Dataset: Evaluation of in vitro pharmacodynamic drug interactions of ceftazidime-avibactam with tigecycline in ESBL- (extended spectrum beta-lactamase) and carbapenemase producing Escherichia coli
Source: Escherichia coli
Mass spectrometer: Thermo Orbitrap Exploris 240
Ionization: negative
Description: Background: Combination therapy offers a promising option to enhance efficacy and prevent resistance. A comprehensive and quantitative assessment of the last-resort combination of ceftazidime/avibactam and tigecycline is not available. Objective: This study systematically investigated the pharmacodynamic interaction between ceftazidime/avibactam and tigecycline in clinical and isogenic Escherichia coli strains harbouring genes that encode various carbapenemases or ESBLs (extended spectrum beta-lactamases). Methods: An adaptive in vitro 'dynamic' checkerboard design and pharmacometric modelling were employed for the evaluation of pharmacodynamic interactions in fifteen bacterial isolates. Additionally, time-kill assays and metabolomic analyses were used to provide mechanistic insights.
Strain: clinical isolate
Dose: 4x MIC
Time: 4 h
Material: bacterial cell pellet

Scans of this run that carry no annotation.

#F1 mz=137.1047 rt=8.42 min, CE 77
mass         Relative
77.0143      5
132.1062     5
137.1046     100

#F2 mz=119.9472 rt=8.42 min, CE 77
mass         Relative
49.7210      7
61.9884      100
62.6050      7
98.9614      8

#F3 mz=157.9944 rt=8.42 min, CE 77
mass         Relative
57.9759      82
59.0141      82
60.0174      100
61.9098      54

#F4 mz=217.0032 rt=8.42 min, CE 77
mass         Relative
59.0139      100
174.9928     26
217.0027     10

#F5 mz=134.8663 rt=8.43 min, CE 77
mass         Relative
57.9393      3
92.0258      4
134.8656     100

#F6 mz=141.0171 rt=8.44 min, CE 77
mass         Relative
59.0139      100

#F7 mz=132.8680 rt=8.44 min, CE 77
mass         Relative
42.5774      2
44.3555      2
59.0977      2
75.8223      2
90.6496      2
132.8681     100

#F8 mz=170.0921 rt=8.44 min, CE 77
mass         Relative
60.0141      17
72.0095      45
80.9249      23
153.0650     100
170.0930     73

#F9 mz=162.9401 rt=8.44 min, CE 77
mass         Relative
46.0309      12
61.9885      100
64.2549      11

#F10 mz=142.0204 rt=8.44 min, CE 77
mass         Relative
59.0139      100
60.0173      95
60.9764      16
120.9679     16
123.1237     15

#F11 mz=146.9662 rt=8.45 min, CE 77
mass         Relative
45.9936      4
61.9885      100

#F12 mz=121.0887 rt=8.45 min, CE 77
mass         Relative
41.0101      8
84.9570      6
113.1050     8
121.0887     100

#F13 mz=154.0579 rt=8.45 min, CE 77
mass         Relative
40.4429      12
47.9995      100
60.7165      12
64.6699      12
66.5396      10
107.0863     12

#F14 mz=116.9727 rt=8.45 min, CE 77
mass         Relative
71.9028      5
73.0296      100
79.8709      5
99.0089      8

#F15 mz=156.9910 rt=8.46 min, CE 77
mass         Relative
59.0139      100

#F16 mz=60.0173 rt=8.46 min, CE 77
mass         Relative
59.0139      1
60.0173      100

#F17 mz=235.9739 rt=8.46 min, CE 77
mass         Relative
59.0139      100
81.9521      8
93.0977      9
125.8534     10
142.9451     10
172.1234     10

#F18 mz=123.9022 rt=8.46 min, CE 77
mass         Relative
43.8194      7
92.1105      8
123.9023     100

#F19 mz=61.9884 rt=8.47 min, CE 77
mass         Relative
45.9935      6
61.9885      100

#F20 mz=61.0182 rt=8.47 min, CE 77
mass         Relative
61.0182      100

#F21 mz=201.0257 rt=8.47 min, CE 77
mass         Relative
59.0139      100
157.0359     8
201.0258     9

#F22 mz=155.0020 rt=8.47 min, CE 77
mass         Relative
41.0410      86
68.8882      99
137.5964     100

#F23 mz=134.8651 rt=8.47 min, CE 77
mass         Relative
92.0255      4
134.8657     100

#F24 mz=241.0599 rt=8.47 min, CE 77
mass         Relative
59.0101      40
59.0140      100
104.9972     45
105.0066     39
123.0514     40

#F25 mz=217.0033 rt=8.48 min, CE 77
mass         Relative
59.0139      100
174.9929     33
217.0028     12

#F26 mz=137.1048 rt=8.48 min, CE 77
mass         Relative
58.7232      5
64.3954      5
80.1759      5
137.1047     100

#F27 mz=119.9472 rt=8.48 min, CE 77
mass         Relative
40.7690      6
54.1926      6
61.9885      100
79.2887      6
84.6046      7
106.5398     7

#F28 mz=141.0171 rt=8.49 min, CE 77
mass         Relative
59.0140      100

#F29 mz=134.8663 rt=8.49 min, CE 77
mass         Relative
40.9823      3
92.0258      4
134.8656     100

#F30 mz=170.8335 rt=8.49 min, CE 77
mass         Relative
48.0195      24
79.0995      25
148.9778     26
170.8341     100
